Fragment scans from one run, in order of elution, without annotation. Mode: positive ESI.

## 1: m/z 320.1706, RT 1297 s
(100.0468 1.00) (101.0276 0.22) (125.0578 0.23) (176.9227 0.19) (180.9092 0.12) (228.8756 0.20) (256.8341 0.11) (276.1514 0.09) (305.1292 0.18) (305.1719 0.08)

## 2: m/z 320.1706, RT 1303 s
(100.0467 1.00) (125.0657 0.19) (134.8915 0.50) (136.0704 0.27) (144.9117 0.35) (151.0532 0.41) (152.9339 0.18) (161.9623 0.19) (220.9241 0.20) (222.1095 0.16)

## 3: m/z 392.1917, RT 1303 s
(100.0436 1.00) (119.0341 0.20) (131.8822 0.22) (152.1051 0.15) (172.0896 0.21) (186.9162 0.22) (212.0704 0.15) (213.0134 0.40) (271.1028 0.23) (294.8370 0.21)

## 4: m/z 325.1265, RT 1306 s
(105.0688 1.00) (121.1023 0.53) (123.0809 0.32) (124.9659 0.50) (157.0926 0.26) (176.8891 0.42) (186.8580 0.43) (202.9035 0.23) (219.9241 0.22) (220.9228 0.25)

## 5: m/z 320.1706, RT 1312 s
(100.0463 1.00) (125.0571 0.30) (136.9300 0.18) (140.9514 0.33) (152.8963 0.23) (173.0665 0.23) (190.0667 0.21) (202.9085 0.49) (220.9250 0.33) (278.7499 0.20)

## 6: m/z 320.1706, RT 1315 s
(100.0458 1.00) (117.9901 0.14) (136.1081 0.27) (147.9917 0.14) (161.0549 0.12) (172.0696 0.36) (186.9117 0.14) (202.9151 0.14) (203.0983 0.18) (220.9207 0.47)

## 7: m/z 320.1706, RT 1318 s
(100.0480 1.00) (101.0443 0.31) (125.0600 0.31) (137.9603 0.19) (142.0768 0.19) (149.0901 0.28) (164.9033 0.40) (198.9281 0.15) (202.9150 0.19) (220.9006 0.22)

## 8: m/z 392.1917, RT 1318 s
(100.0470 1.00) (101.0509 0.36) (109.1019 0.11) (127.1092 0.28) (136.0542 0.13) (139.0760 0.08) (150.0532 0.17) (194.8961 0.13) (214.8602 0.10) (346.1719 0.30)

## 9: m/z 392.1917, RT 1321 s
(100.0469 1.00) (105.0656 0.29) (107.0834 0.16) (136.0616 0.14) (140.9129 0.27) (165.9471 0.05) (172.9158 0.06) (204.9238 0.15) (216.8945 0.11) (232.8674 0.31)

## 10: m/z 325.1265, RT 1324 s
(114.0244 1.00) (137.9426 0.32) (139.8641 0.16) (178.8896 0.39) (200.9348 0.19) (204.8845 0.70) (214.8587 0.27) (238.1265 0.37) (301.8204 0.68) (303.8926 0.22)

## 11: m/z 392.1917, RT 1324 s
(100.0440 0.47) (105.0648 1.00) (115.0079 0.26) (135.0413 0.51) (157.8648 0.37) (211.1083 0.26) (232.8665 0.58) (239.0429 0.29) (256.8257 0.42) (278.8511 0.25)

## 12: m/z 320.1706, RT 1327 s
(100.0488 1.00) (125.0554 0.26) (127.0770 0.39) (145.0960 0.26) (151.8989 0.27) (152.9472 0.54) (178.0205 0.37) (182.9788 0.22) (202.9106 0.48) (214.8636 0.31)

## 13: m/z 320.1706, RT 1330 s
(100.0484 0.82) (101.0436 0.26) (105.0687 0.11) (122.9474 0.30) (123.0794 0.20) (125.0567 1.00) (167.0826 0.18) (198.9869 0.18) (202.9206 0.53) (219.0777 0.11)

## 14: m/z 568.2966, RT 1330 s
(100.0477 0.22) (100.1227 0.12) (101.0421 0.75) (126.0753 0.20) (136.0721 0.32) (141.0817 1.00) (179.0636 0.26) (248.0083 0.11) (315.7993 0.18) (325.1298 0.16)

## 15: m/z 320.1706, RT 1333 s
(100.0479 1.00) (115.0611 0.11) (125.0601 0.59) (141.0653 0.24) (153.0682 0.32) (172.8597 0.14) (181.0973 0.29) (182.9085 0.14) (184.8945 0.14) (202.9090 0.15)

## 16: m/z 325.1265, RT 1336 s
(106.0616 0.40) (112.9726 0.65) (121.0988 0.30) (131.0829 0.91) (140.9445 0.26) (157.0678 0.42) (202.9059 0.90) (220.9144 0.36) (257.0908 1.00) (296.8187 0.38)

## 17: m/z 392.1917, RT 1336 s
(100.0415 0.17) (101.0503 0.48) (128.9189 0.09) (136.0612 1.00) (146.0931 0.24) (214.8524 0.15) (226.1371 0.12) (249.1374 0.29) (249.1878 0.09) (320.6772 0.14)

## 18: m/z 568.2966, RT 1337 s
(100.0470 1.00) (100.1284 0.09) (101.0455 0.45) (104.1016 0.32) (115.0824 0.18) (171.0687 0.17) (186.1771 0.16) (271.1579 0.15) (291.9900 0.07) (303.1198 0.32)

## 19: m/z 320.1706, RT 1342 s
(100.0469 1.00) (111.0810 0.19) (116.9152 0.13) (144.9129 0.13) (148.8402 0.12) (184.8992 0.08) (187.0027 0.14) (200.8310 0.07) (202.9044 0.22) (204.9577 0.10)

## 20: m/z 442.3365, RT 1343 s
(100.0264 0.44) (119.0885 0.21) (207.8635 0.32) (212.0556 0.21) (214.2095 0.65) (223.0879 0.34) (229.0217 0.58) (238.0856 1.00) (260.8094 0.24) (261.0816 0.34)

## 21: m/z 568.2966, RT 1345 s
(100.0456 1.00) (128.0879 0.15) (159.1708 0.10) (177.0114 0.23) (187.0329 0.16) (209.1143 0.05) (325.1349 0.07) (344.7820 0.15) (369.1538 0.11) (497.1853 0.12)

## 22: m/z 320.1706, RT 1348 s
(100.0481 1.00) (101.0529 0.26) (120.9862 0.46) (125.0572 0.87) (138.9630 0.39) (160.9147 0.24) (171.8598 0.24) (175.1209 0.22) (202.9018 0.78) (220.9239 0.23)

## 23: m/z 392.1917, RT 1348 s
(100.0503 1.00) (104.9949 0.23) (136.0591 0.78) (178.0302 0.39) (202.0420 0.26) (214.8719 0.48) (238.1395 0.50) (257.0298 0.37) (257.0620 0.24) (282.8636 0.48)

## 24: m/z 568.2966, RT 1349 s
(100.0453 1.00) (101.0591 0.14) (136.0533 0.19) (184.0790 0.13) (194.1172 0.14) (212.0467 0.23) (236.1419 0.18) (347.7491 0.33) (351.1686 0.22) (367.2454 0.16)

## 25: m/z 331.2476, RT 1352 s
(105.0671 0.98) (107.0839 1.00) (111.0797 0.64) (115.9660 0.39) (138.9648 0.59) (142.0768 0.45) (144.9391 0.25) (148.9472 0.23) (224.9184 0.59) (286.7758 0.36)

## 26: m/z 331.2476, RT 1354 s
(106.0691 0.42) (107.0835 1.00) (109.1000 0.48) (119.0837 0.80) (121.0989 0.96) (122.1029 0.43) (125.0863 0.63) (133.1038 0.65) (156.8910 0.60) (214.8562 0.35)

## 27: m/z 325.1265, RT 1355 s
(105.0702 0.92) (116.8820 0.50) (121.1024 1.00) (142.9719 0.28) (179.0159 0.29) (181.8957 0.38) (184.9225 0.42) (206.0805 0.46) (267.8257 0.40) (282.9042 0.25)

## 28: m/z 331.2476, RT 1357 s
(104.1112 0.40) (105.0730 0.63) (107.0858 1.00) (108.0846 0.45) (109.0991 0.88) (117.0684 0.41) (118.9172 0.41) (121.0959 0.33) (135.1137 0.31) (253.8135 0.51)

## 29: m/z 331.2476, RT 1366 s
(105.0693 1.00) (107.0857 0.66) (109.1012 0.55) (111.0782 0.15) (119.0876 0.41) (121.1009 0.82) (122.0989 0.12) (131.0855 0.32) (133.1017 0.12) (135.1140 0.13)

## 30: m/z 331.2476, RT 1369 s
(105.0700 0.76) (106.0718 0.18) (107.0866 1.00) (109.1009 0.51) (119.0822 0.20) (121.0977 0.28) (135.1171 0.27) (149.1269 0.13) (150.9087 0.14) (152.9012 0.17)

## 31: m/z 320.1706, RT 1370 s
(100.0449 1.00) (101.1337 0.14) (106.0754 0.11) (122.9074 0.13) (125.0576 0.45) (145.0229 0.10) (148.1079 0.21) (202.8965 0.47) (211.9258 0.19) (265.1523 0.15)

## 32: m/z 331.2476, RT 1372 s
(105.0687 1.00) (107.0851 0.80) (109.1021 0.28) (119.0880 0.16) (121.0982 0.20) (131.0843 0.54) (133.1038 0.17) (135.1181 0.14) (144.0957 0.14) (146.1013 0.12)

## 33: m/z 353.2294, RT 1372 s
(145.0968 0.64) (167.0593 0.52) (173.0539 0.40) (181.0873 0.45) (181.8559 0.51) (189.0685 0.47) (193.0855 0.45) (195.0535 0.37) (214.8517 1.00) (223.0791 0.37)

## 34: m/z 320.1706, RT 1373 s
(100.0470 1.00) (101.0481 0.40) (107.0860 0.15) (109.9458 0.30) (116.9760 0.19) (137.0905 0.21) (145.0985 0.56) (148.8957 0.16) (151.0961 0.23) (153.0540 0.44)

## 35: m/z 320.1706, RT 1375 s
(100.0488 1.00) (123.0789 0.34) (125.0564 0.41) (128.8696 0.13) (142.9564 0.17) (144.9160 0.15) (162.9102 0.11) (177.0445 0.09) (181.1021 0.22) (201.9481 0.37)

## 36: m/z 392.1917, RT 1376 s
(100.0489 1.00) (119.0785 0.22) (132.8909 0.32) (142.9703 0.21) (143.0270 0.06) (147.0040 0.21) (150.8365 0.06) (152.9000 0.13) (162.8708 0.26) (320.1754 0.39)

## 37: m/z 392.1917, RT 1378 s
(100.0458 1.00) (101.0483 0.19) (110.9645 0.29) (133.8403 0.15) (175.0008 0.54) (195.1248 0.14) (222.0890 0.11) (232.8587 0.52) (274.8399 0.11) (279.9756 0.14)

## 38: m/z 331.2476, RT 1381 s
(105.0685 1.00) (107.0847 0.64) (109.0619 0.19) (109.0978 0.17) (111.1215 0.23) (121.0989 0.46) (131.0876 0.40) (133.1007 0.52) (139.0754 0.21) (215.8673 0.13)

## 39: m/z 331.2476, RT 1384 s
(105.0701 1.00) (107.0834 0.88) (119.0886 0.41) (121.1022 0.44) (123.0723 0.28) (131.0837 0.45) (132.0850 0.29) (133.0979 0.60) (140.9657 0.29) (147.1078 0.40)

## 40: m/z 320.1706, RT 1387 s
(100.0485 1.00) (100.0785 0.40) (101.0194 0.35) (141.0667 0.62) (146.9846 0.46) (171.0611 0.46) (187.1089 0.25) (189.0847 0.45) (212.0867 0.47) (262.8948 0.35)

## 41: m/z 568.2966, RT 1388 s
(100.0482 1.00) (100.0972 0.12) (123.0747 0.13) (181.0829 0.09) (285.1587 0.08) (333.8353 0.18) (341.1418 0.23) (420.2224 0.08) (420.8010 0.15) (439.2389 0.11)

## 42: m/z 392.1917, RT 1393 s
(100.0476 1.00) (102.0625 0.08) (145.0966 0.18) (172.1176 0.26) (209.1431 0.07) (256.0350 0.09) (270.8184 0.13) (273.0605 0.14) (300.8976 0.06) (302.8321 0.24)

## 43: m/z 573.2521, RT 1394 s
(113.0633 0.07) (145.0995 0.22) (181.0791 0.12) (254.1066 0.10) (343.1267 0.33) (345.1385 0.06) (409.1267 0.11) (501.2278 0.08) (502.2344 0.11) (573.2554 1.00)

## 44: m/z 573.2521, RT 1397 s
(132.0957 0.09) (266.9140 0.10) (271.1115 0.15) (295.1402 0.06) (343.1321 1.00) (344.1331 0.06) (383.1822 0.08) (501.2259 0.34) (529.2137 0.20) (573.2479 0.80)

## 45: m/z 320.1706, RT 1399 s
(100.0464 0.92) (101.0486 0.37) (105.9498 0.25) (107.0858 0.28) (109.1062 0.15) (111.0430 0.16) (125.0556 0.16) (140.9488 0.15) (143.0727 0.17) (285.9518 1.00)

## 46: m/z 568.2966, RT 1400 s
(100.0456 1.00) (127.0729 0.26) (143.0658 0.21) (167.1187 0.31) (245.0761 0.17) (342.6815 0.11) (422.1887 0.23) (444.7205 0.24) (549.2493 0.31) (551.2845 0.11)

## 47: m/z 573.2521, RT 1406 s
(109.0294 0.07) (122.0724 0.09) (123.0353 0.05) (253.1002 0.05) (271.1138 0.08) (325.1284 0.06) (343.1390 0.29) (501.2348 0.29) (516.2108 0.07) (573.2530 1.00)

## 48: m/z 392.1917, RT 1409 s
(100.0462 1.00) (108.0424 0.18) (122.0572 0.08) (136.0727 0.10) (137.0681 0.06) (149.0275 0.16) (205.0325 0.09) (232.8634 0.13) (269.8421 0.07) (334.8181 0.09)

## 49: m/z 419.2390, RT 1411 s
(128.8791 0.80) (150.0569 0.28) (151.0010 0.22) (172.9388 0.69) (176.0773 0.20) (185.9367 0.34) (199.8692 0.25) (209.0571 0.27) (219.0477 1.00) (236.1324 0.20)

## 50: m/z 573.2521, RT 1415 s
(271.1085 0.03) (343.1378 0.22) (344.1451 0.06) (399.8280 0.02) (425.1345 0.03) (486.1894 0.03) (501.2245 0.15) (502.2227 0.03) (557.2188 0.04) (573.2505 1.00)

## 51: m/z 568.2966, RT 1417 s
(100.0477 1.00) (100.1266 0.03) (101.0459 0.17) (102.0653 0.03) (139.0775 0.02) (143.0702 0.04) (171.0619 0.02) (273.8540 0.02)

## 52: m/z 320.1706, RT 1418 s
(100.0476 1.00) (100.9333 0.19) (110.9822 0.22) (125.0565 0.81) (128.9621 0.25) (129.8768 0.30) (136.0375 0.26) (148.9146 0.38) (202.9073 0.50) (220.9212 0.26)

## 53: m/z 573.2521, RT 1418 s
(140.0653 0.03) (239.0887 0.03) (271.1164 0.06) (343.1358 0.30) (343.6881 0.02) (344.1319 0.10) (501.2226 0.12) (501.6957 0.03) (502.2354 0.06) (573.2512 1.00)

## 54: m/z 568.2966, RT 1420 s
(100.0483 1.00) (100.0944 0.06) (100.1273 0.03) (101.0461 0.03) (101.1391 0.04) (125.0611 0.08) (251.1168 0.03) (274.0846 0.05) (388.7876 0.10) (483.2857 0.09)

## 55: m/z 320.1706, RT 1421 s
(100.0452 1.00) (101.0470 0.21) (114.9802 0.21) (134.0914 0.25) (162.0738 0.25) (168.0939 0.26) (201.0187 0.42) (220.9151 0.52) (264.8703 0.18) (270.8167 0.21)

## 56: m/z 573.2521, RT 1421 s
(253.1115 0.04) (289.1215 0.03) (325.1297 0.03) (343.1324 0.31) (344.1394 0.11) (345.1465 0.03) (458.1917 0.03) (501.2285 0.15) (502.2401 0.06) (573.2494 1.00)

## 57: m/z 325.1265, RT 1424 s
(121.0608 0.41) (123.0795 0.56) (149.0406 0.68) (154.0735 0.49) (160.9146 1.00) (164.8679 0.44) (176.8940 0.56) (202.9106 0.70) (222.0896 0.45) (252.1866 0.75)

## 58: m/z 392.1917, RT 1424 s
(100.0468 1.00) (105.0671 0.24) (136.0572 0.09) (136.9269 0.28) (139.0846 0.10) (184.1415 0.15) (201.9662 0.10) (204.9462 0.17) (248.1298 0.57) (281.9459 0.12)

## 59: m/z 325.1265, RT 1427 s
(105.0697 0.40) (120.9537 0.37) (122.0213 0.34) (150.9140 0.14) (176.8854 0.40) (186.9054 1.00) (192.1360 0.69) (200.9200 0.52) (202.9045 0.16) (223.0917 0.10)

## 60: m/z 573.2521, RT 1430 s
(271.1194 0.02) (301.1263 0.01) (325.9315 0.02) (343.1370 0.28) (344.1389 0.07) (485.2088 0.04) (501.2301 0.11) (502.2285 0.03) (503.2267 0.02) (573.2527 1.00)

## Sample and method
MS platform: 6530 QTOF
Run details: run type: blank
Title: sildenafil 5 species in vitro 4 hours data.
